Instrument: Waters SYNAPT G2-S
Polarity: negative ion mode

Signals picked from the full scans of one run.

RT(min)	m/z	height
7.49	445.237	2.0e3
7.49	269.173	1.8e3
7.57	395.201	1.5e4
7.57	463.186	1.8e3
7.63	224.060	6.9e3
7.63	225.058	1.4e3
7.63	381.222	1.2e3
7.82	325.180	3.1e4
7.82	293.175	6.9e3
7.82	315.250	3.2e3
7.82	393.165	1.4e3
7.90	397.217	1.1e4
7.90	465.201	1.6e3
8.04	265.145	2.7e3
8.15	455.238	5.2e3
8.29	288.616	2.8e3
8.37	573.169	2.7e3
8.37	315.250	2.7e3
8.37	343.244	1.6e3
9.16	299.256	2.0e4
9.22	339.195	1.8e4
9.22	367.241	2.4e3
9.30	311.198	2.3e4
9.30	297.240	1.2e3
9.44	307.191	1.9e3
9.44	337.201	1.6e3
9.44	194.904	1.5e3
9.44	326.899	1.0e3
9.50	190.927	1.2e3
9.56	265.145	2.3e4
9.56	116.928	1.7e4
9.56	117.929	2.1e3
9.56	216.852	1.3e3
9.64	271.225	2.3e3
9.77	297.149	7.0e3
9.77	306.820	1.2e3
9.77	342.868	1.2e3
9.83	238.834	2.2e3
9.83	431.185	1.7e3
9.91	222.839	1.2e3
9.91	341.138	1.0e3
9.97	274.882	1.6e3
10.03	200.857	2.9e3
10.03	101.934	1.0e3
10.16	355.153	7.0e4
10.30	144.923	5.8e3
10.38	100.934	6.7e3
10.63	704.788	1.1e3
10.71	348.885	1.2e3
10.77	383.184	2.3e4
11.84	321.170	2.5e3
11.89	720.763	1.1e3
12.63	136.891	1.2e3
12.71	309.170	2.6e3
12.77	313.161	1.2e3
12.83	311.165	2.2e4
13.10	379.150	1.5e3
13.18	312.168	4.3e3
13.18	134.894	3.0e3
13.24	500.835	2.3e3
13.24	652.779	2.2e3
13.24	325.180	1.4e3
13.24	321.206	1.3e3
13.30	248.958	3.2e4
13.30	112.986	2.8e4
13.30	180.972	1.1e4
13.30	484.861	5.9e3
13.30	264.932	5.1e3
13.30	788.751	4.0e3
13.30	568.820	3.6e3
13.30	416.876	3.3e3
13.30	348.890	2.9e3
13.30	804.723	2.5e3
13.30	720.764	2.5e3
13.30	102.957	1.6e3
13.30	432.847	1.5e3
13.30	584.793	1.4e3
13.30	280.905	1.1e3
13.30	638.806	1.1e3
13.44	190.927	6.0e3
13.44	102.933	3.1e3
13.44	146.922	1.8e3
13.52	116.928	1.6e4
13.52	117.929	1.7e3
13.52	231.930	1.4e3
13.52	157.931	1.2e3
13.57	288.616	4.2e3
13.57	125.873	3.1e3
13.57	224.060	2.4e3
13.57	127.870	1.5e3
13.57	261.848	1.4e3
13.57	173.870	1.2e3
13.57	168.989	1.1e3
13.57	246.072	1.1e3
13.65	217.860	1.3e3
13.71	145.930	2.3e4
13.71	235.924	1.2e4
13.71	352.849	1.1e4
13.71	101.941	7.5e3
13.71	420.834	5.1e3
13.71	195.912	4.3e3
13.71	262.856	4.0e3
13.71	356.825	2.7e3
13.71	135.901	1.7e3
13.71	307.852	1.7e3
13.71	263.863	1.6e3
13.71	488.820	1.5e3
13.71	143.935	1.5e3
13.71	207.930	1.3e3
13.71	225.896	1.1e3
13.71	350.853	1.1e3
13.71	163.940	1.1e3
13.71	482.803	1.1e3
13.71	218.867	1.1e3
13.77	239.901	6.7e3
13.77	151.923	3.2e3
13.77	424.811	1.9e3
